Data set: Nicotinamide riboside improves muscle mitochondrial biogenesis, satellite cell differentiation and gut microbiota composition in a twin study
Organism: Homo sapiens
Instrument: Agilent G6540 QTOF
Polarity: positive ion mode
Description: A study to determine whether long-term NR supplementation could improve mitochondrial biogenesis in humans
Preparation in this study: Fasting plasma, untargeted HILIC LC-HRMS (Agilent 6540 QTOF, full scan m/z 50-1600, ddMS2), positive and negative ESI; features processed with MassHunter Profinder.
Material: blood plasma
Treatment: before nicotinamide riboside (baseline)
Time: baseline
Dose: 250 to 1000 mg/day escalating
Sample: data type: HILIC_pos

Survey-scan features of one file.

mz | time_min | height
604.385 | 0.42 | 4.8e4
1194.819 | 0.42 | 4.5e3
515.414 | 0.43 | 1.2e6
532.441 | 0.43 | 1.1e6
663.456 | 0.43 | 7.1e5
537.396 | 0.43 | 5.5e4
604.461 | 0.43 | 4.6e4
553.369 | 0.43 | 2.6e4
621.311 | 0.43 | 2.4e4
647.459 | 0.43 | 2.0e4
329.215 | 0.43 | 1.9e4
560.470 | 0.43 | 1.2e4
707.492 | 0.43 | 1.2e4
750.407 | 0.43 | 1.0e4
499.436 | 0.43 | 1.0e4
431.179 | 0.44 | 3.6e4
552.432 | 0.44 | 2.9e4
637.305 | 0.44 | 2.3e4
654.332 | 0.44 | 1.9e4
429.372 | 0.44 | 1.7e4
369.351 | 0.44 | 1.6e4
571.447 | 0.44 | 1.1e4
566.412 | 0.44 | 9.6e3
473.319 | 0.44 | 9.3e3
567.417 | 0.44 | 7.4e3
550.416 | 0.44 | 6.0e3
583.414 | 0.44 | 4.4e3
587.436 | 0.44 | 3.7e3
338.342 | 0.45 | 4.9e5
226.181 | 0.45 | 3.2e5
228.196 | 0.45 | 3.0e5
244.191 | 0.45 | 1.2e5
208.170 | 0.45 | 4.6e4
198.185 | 0.45 | 2.7e4
714.370 | 0.45 | 2.3e4
551.424 | 0.45 | 2.3e4
742.401 | 0.45 | 1.8e4
209.154 | 0.45 | 1.7e4
254.212 | 0.45 | 1.4e4
191.143 | 0.45 | 1.2e4
368.316 | 0.45 | 1.2e4
256.228 | 0.45 | 1.0e4
173.133 | 0.45 | 8.4e3
285.218 | 0.45 | 8.3e3
214.180 | 0.45 | 8.2e3
242.175 | 0.45 | 8.0e3
728.385 | 0.45 | 8.0e3
424.282 | 0.45 | 6.3e3
211.169 | 0.45 | 6.2e3
694.330 | 0.45 | 5.6e3
193.158 | 0.45 | 5.3e3
366.373 | 0.45 | 5.2e3
562.490 | 0.45 | 5.0e3
530.310 | 0.45 | 4.8e3
399.250 | 0.45 | 4.6e3
266.213 | 0.45 | 4.4e3
175.148 | 0.45 | 3.8e3
163.148 | 0.45 | 3.7e3
475.299 | 0.45 | 3.6e3
480.256 | 0.45 | 3.2e3
574.337 | 0.45 | 2.6e3
630.327 | 0.45 | 2.5e3
568.297 | 0.46 | 2.7e6
585.271 | 0.46 | 8.0e5
640.318 | 0.46 | 1.5e5
577.483 | 0.46 | 1.5e5
584.264 | 0.46 | 8.2e4
575.467 | 0.46 | 7.9e4
816.422 | 0.46 | 7.8e4
392.191 | 0.46 | 7.7e4
595.494 | 0.46 | 7.2e4
281.248 | 0.46 | 6.9e4
177.055 | 0.46 | 5.2e4
299.139 | 0.46 | 5.0e4
622.308 | 0.46 | 4.9e4
279.232 | 0.46 | 4.7e4
223.097 | 0.46 | 4.3e4
299.258 | 0.46 | 3.6e4
593.478 | 0.46 | 3.4e4
336.325 | 0.46 | 2.5e4
573.451 | 0.46 | 2.5e4
297.243 | 0.46 | 1.8e4
591.462 | 0.46 | 1.8e4
557.455 | 0.46 | 1.6e4
436.219 | 0.46 | 1.5e4
619.493 | 0.46 | 1.5e4
149.023 | 0.46 | 1.4e4
595.307 | 0.46 | 1.4e4
352.321 | 0.46 | 1.3e4
617.476 | 0.46 | 1.3e4
312.159 | 0.46 | 1.1e4
464.212 | 0.46 | 1.1e4
380.337 | 0.46 | 1.0e4
524.271 | 0.46 | 9.4e3
573.252 | 0.46 | 9.3e3
354.336 | 0.46 | 9.0e3
549.450 | 0.46 | 8.9e3
581.240 | 0.46 | 8.4e3
405.373 | 0.46 | 8.4e3
635.465 | 0.46 | 8.1e3
386.217 | 0.46 | 7.7e3
589.446 | 0.46 | 6.5e3
435.347 | 0.46 | 6.4e3
430.244 | 0.46 | 6.4e3
450.233 | 0.46 | 6.0e3
551.270 | 0.46 | 5.8e3
401.268 | 0.46 | 5.7e3
547.433 | 0.46 | 5.5e3
99.044 | 0.46 | 5.5e3
315.254 | 0.46 | 5.4e3
610.501 | 0.46 | 5.1e3
608.486 | 0.46 | 4.7e3
572.316 | 0.46 | 4.7e3
611.498 | 0.46 | 4.3e3
284.128 | 0.46 | 4.3e3
263.237 | 0.46 | 4.0e3
609.477 | 0.46 | 3.9e3
555.441 | 0.46 | 3.9e3
334.308 | 0.46 | 3.9e3
251.200 | 0.46 | 3.8e3
477.392 | 0.46 | 3.8e3
567.457 | 0.46 | 3.7e3
621.514 | 0.46 | 3.7e3
495.403 | 0.46 | 3.5e3
350.325 | 0.46 | 3.4e3
342.191 | 0.46 | 3.4e3
475.377 | 0.46 | 2.7e3
347.173 | 0.46 | 2.7e3
363.310 | 0.46 | 2.6e3
625.318 | 0.46 | 2.4e3
286.145 | 0.47 | 3.3e5
320.171 | 0.47 | 1.1e5
521.420 | 0.47 | 2.1e4
424.363 | 0.47 | 1.7e4
468.390 | 0.47 | 1.4e4
639.530 | 0.47 | 1.2e4
295.227 | 0.47 | 1.1e4
633.450 | 0.47 | 8.7e3
641.546 | 0.47 | 8.5e3
519.405 | 0.47 | 7.6e3
469.390 | 0.47 | 7.6e3
523.434 | 0.47 | 6.3e3
496.419 | 0.47 | 6.2e3
698.360 | 0.47 | 6.2e3
277.217 | 0.47 | 5.9e3
539.432 | 0.47 | 5.7e3
540.446 | 0.47 | 5.6e3
637.513 | 0.47 | 5.2e3
496.276 | 0.47 | 4.9e3
315.196 | 0.47 | 4.8e3
417.228 | 0.47 | 4.8e3
163.075 | 0.47 | 4.5e3
313.237 | 0.47 | 4.5e3
493.389 | 0.47 | 4.3e3
303.144 | 0.47 | 4.3e3
201.055 | 0.47 | 4.2e3
225.186 | 0.47 | 3.8e3
584.474 | 0.47 | 3.3e3
540.301 | 0.47 | 3.3e3
503.407 | 0.47 | 2.9e3
467.374 | 0.47 | 2.7e3
293.211 | 0.47 | 2.5e3
463.340 | 0.47 | 2.4e3
465.358 | 0.47 | 2.4e3
415.212 | 0.48 | 2.1e4
183.078 | 0.48 | 1.3e4
432.239 | 0.48 | 1.1e4
512.416 | 0.48 | 9.8e3
324.203 | 0.48 | 9.3e3
556.443 | 0.48 | 7.8e3
651.520 | 0.48 | 4.6e3
600.468 | 0.48 | 4.0e3
302.139 | 0.48 | 3.2e3
387.194 | 0.49 | 5.7e4
207.160 | 0.49 | 4.2e4
471.349 | 0.49 | 1.8e4
200.165 | 0.49 | 1.5e4
431.316 | 0.49 | 1.1e4
224.186 | 0.49 | 7.7e3
109.101 | 0.49 | 6.9e3
127.112 | 0.49 | 4.3e3
804.459 | 0.49 | 4.3e3
512.271 | 0.49 | 3.0e3
198.149 | 0.49 | 2.9e3
644.495 | 0.49 | 2.8e3
182.058 | 0.50 | 2.1e4
165.031 | 0.50 | 1.2e4
338.181 | 0.50 | 1.1e4
315.135 | 0.50 | 6.0e3
406.208 | 0.50 | 4.7e3
514.286 | 0.51 | 1.0e5
249.134 | 0.51 | 3.8e4
655.316 | 0.51 | 1.4e4
762.413 | 0.51 | 8.3e3
470.259 | 0.51 | 3.8e3
266.160 | 0.52 | 4.2e4
666.335 | 0.52 | 2.7e3
354.101 | 0.53 | 8.1e3
111.117 | 0.53 | 2.7e3
357.279 | 0.54 | 1.2e5
410.326 | 0.54 | 8.0e4
785.591 | 0.54 | 2.6e4
240.145 | 0.54 | 5.8e3
211.144 | 0.54 | 3.9e3
396.223 | 0.54 | 3.8e3
301.118 | 0.54 | 3.6e3
195.088 | 0.55 | 2.0e5
363.216 | 0.55 | 1.6e4
289.119 | 0.55 | 4.5e3
355.263 | 0.55 | 4.0e3
257.222 | 0.55 | 3.9e3
193.143 | 0.55 | 3.5e3
582.273 | 0.55 | 2.9e3
415.282 | 0.55 | 2.8e3
198.053 | 0.56 | 5.0e4
181.026 | 0.56 | 2.9e4
225.064 | 0.56 | 8.8e3
370.207 | 0.56 | 6.8e3
197.128 | 0.56 | 5.0e3
383.043 | 0.56 | 4.1e3
595.349 | 0.57 | 8.4e3
202.087 | 0.57 | 5.7e3
136.112 | 0.57 | 5.3e3
593.333 | 0.57 | 3.1e3
597.364 | 0.58 | 1.2e4
271.206 | 0.58 | 9.4e3
294.110 | 0.58 | 5.4e3
442.160 | 0.58 | 2.9e3
114.091 | 0.59 | 2.4e6
227.176 | 0.59 | 2.7e5
96.081 | 0.59 | 5.2e3
79.054 | 0.59 | 5.1e3
69.070 | 0.59 | 4.6e3
583.255 | 0.60 | 2.1e4
210.222 | 0.60 | 4.4e3
776.539 | 0.60 | 4.0e3
333.145 | 0.61 | 1.1e4
349.141 | 0.61 | 2.6e3
284.171 | 0.62 | 1.3e4
267.144 | 0.62 | 1.0e4
402.358 | 0.62 | 2.7e3
328.197 | 0.62 | 2.4e3
460.276 | 0.63 | 1.7e4
134.060 | 0.63 | 1.6e4
663.454 | 0.63 | 1.5e4
144.982 | 0.63 | 1.1e4
584.264 | 0.64 | 2.9e4
585.269 | 0.64 | 2.7e4
665.246 | 0.64 | 1.8e4
398.342 | 0.64 | 1.3e4
144.102 | 0.64 | 1.0e4
166.159 | 0.64 | 8.5e3
103.955 | 0.64 | 3.7e3
184.206 | 0.64 | 3.2e3
228.232 | 0.65 | 8.2e3
876.682 | 0.65 | 6.3e3
874.667 | 0.65 | 5.1e3
538.483 | 0.65 | 4.8e3
878.697 | 0.65 | 4.4e3
872.652 | 0.65 | 3.8e3
169.098 | 0.65 | 2.9e3
818.606 | 0.66 | 1.0e5
790.575 | 0.66 | 6.4e4
854.569 | 0.66 | 3.3e4
856.583 | 0.66 | 2.2e4
848.650 | 0.66 | 1.4e4
850.665 | 0.66 | 1.4e4
858.598 | 0.66 | 1.3e4
817.592 | 0.66 | 9.4e3
862.629 | 0.66 | 7.3e3
847.639 | 0.66 | 4.7e3
845.624 | 0.66 | 2.8e3
834.602 | 0.67 | 5.2e5
794.607 | 0.67 | 5.1e5
766.576 | 0.67 | 3.2e5
832.586 | 0.67 | 2.8e5
768.590 | 0.67 | 2.6e5
792.591 | 0.67 | 1.9e5
830.570 | 0.67 | 9.0e4
130.159 | 0.67 | 4.8e4
765.562 | 0.67 | 9.6e3
860.614 | 0.67 | 8.0e3
828.553 | 0.67 | 6.3e3
170.154 | 0.67 | 4.9e3
1561.178 | 0.67 | 2.6e3
373.274 | 0.67 | 2.5e3
806.569 | 0.68 | 2.2e6
808.584 | 0.68 | 1.5e6
810.600 | 0.68 | 1.3e6
1588.130 | 0.68 | 1.0e5
804.553 | 0.68 | 5.1e4
742.573 | 0.68 | 4.6e4
181.072 | 0.68 | 2.7e4
1576.162 | 0.68 | 1.7e4
1550.147 | 0.68 | 1.2e4
427.324 | 0.68 | 3.3e3
782.569 | 0.69 | 3.3e6
784.583 | 0.69 | 2.1e6
786.599 | 0.69 | 1.3e6
1564.129 | 0.69 | 1.2e5
426.356 | 0.69 | 2.1e4
1556.161 | 0.69 | 6.9e3
1526.138 | 0.69 | 6.7e3
779.539 | 0.69 | 5.0e3
428.371 | 0.69 | 3.7e3
1524.134 | 0.69 | 3.3e3
1558.164 | 0.69 | 3.1e3
758.570 | 0.70 | 6.9e6
1516.133 | 0.70 | 3.8e5
756.554 | 0.70 | 3.0e5
1542.144 | 0.70 | 2.3e5
1540.131 | 0.70 | 1.7e5
1514.114 | 0.70 | 3.1e4
184.074 | 0.70 | 2.7e4
1538.113 | 0.70 | 2.6e4
754.537 | 0.70 | 1.5e4
1530.148 | 0.70 | 8.7e3
775.598 | 0.70 | 6.5e3
1504.135 | 0.70 | 6.4e3
125.000 | 0.70 | 4.8e3
718.569 | 0.70 | 4.4e3
425.347 | 0.70 | 2.5e3
732.554 | 0.71 | 1.6e5
730.538 | 0.71 | 5.8e4
195.123 | 0.71 | 3.4e4
185.129 | 0.71 | 3.0e4
706.538 | 0.71 | 2.3e4
400.342 | 0.71 | 1.9e4
1490.114 | 0.71 | 1.7e4
398.326 | 0.71 | 6.7e3
704.523 | 0.71 | 6.6e3
1488.098 | 0.71 | 6.5e3
212.149 | 0.71 | 5.1e3
476.307 | 0.71 | 5.0e3
388.254 | 0.71 | 4.5e3
432.279 | 0.71 | 4.2e3
520.333 | 0.71 | 4.1e3
1512.106 | 0.71 | 3.4e3
370.295 | 0.72 | 5.8e4
372.310 | 0.72 | 1.7e4
151.097 | 0.72 | 1.1e4
382.296 | 0.72 | 6.5e3
358.295 | 0.72 | 5.7e3
678.507 | 0.72 | 4.8e3
394.296 | 0.72 | 3.5e3
316.212 | 0.72 | 3.1e3
585.272 | 0.73 | 1.3e5
1342.834 | 0.73 | 2.5e4
368.280 | 0.73 | 2.4e4
750.543 | 0.73 | 1.2e4
114.091 | 0.73 | 1.1e4
724.528 | 0.73 | 8.5e3
1366.833 | 0.73 | 6.8e3
752.555 | 0.73 | 5.5e3
798.576 | 0.73 | 5.2e3
749.533 | 0.73 | 4.8e3
583.255 | 0.73 | 4.2e3
168.124 | 0.73 | 3.9e3
1371.866 | 0.73 | 3.5e3
392.281 | 0.73 | 2.7e3
128.107 | 0.73 | 2.4e3
581.240 | 0.73 | 2.4e3
184.170 | 0.74 | 1.9e4
356.280 | 0.74 | 9.5e3
174.149 | 0.74 | 4.3e3
726.542 | 0.74 | 3.2e3
790.602 | 0.74 | 2.6e3
800.581 | 0.74 | 2.5e3
142.158 | 0.74 | 2.4e3
344.280 | 0.75 | 5.9e4
764.523 | 0.75 | 6.6e3
136.112 | 0.75 | 4.3e3
624.322 | 0.75 | 2.8e3
342.264 | 0.76 | 4.0e4
774.574 | 0.76 | 1.2e4
366.264 | 0.76 | 5.8e3
138.128 | 0.77 | 7.1e3
740.523 | 0.77 | 5.5e3
438.379 | 0.77 | 4.8e3
482.405 | 0.77 | 4.1e3
478.298 | 0.77 | 3.9e3
284.295 | 0.77 | 3.1e3
358.281 | 0.77 | 2.5e3
340.249 | 0.79 | 4.7e3
125.107 | 0.79 | 3.3e3
716.524 | 0.80 | 2.9e3
316.249 | 0.82 | 1.6e5
328.249 | 0.82 | 2.1e4
153.066 | 0.82 | 1.4e4
408.368 | 0.82 | 2.5e3
140.143 | 0.83 | 1.7e4
144.982 | 0.83 | 9.0e3
146.081 | 0.83 | 6.1e3
386.290 | 0.83 | 4.6e3
682.364 | 0.84 | 3.2e3
174.149 | 0.85 | 5.7e4
284.171 | 0.85 | 1.6e4
338.342 | 0.85 | 1.3e4
267.144 | 0.85 | 1.0e4
338.233 | 0.85 | 4.5e3
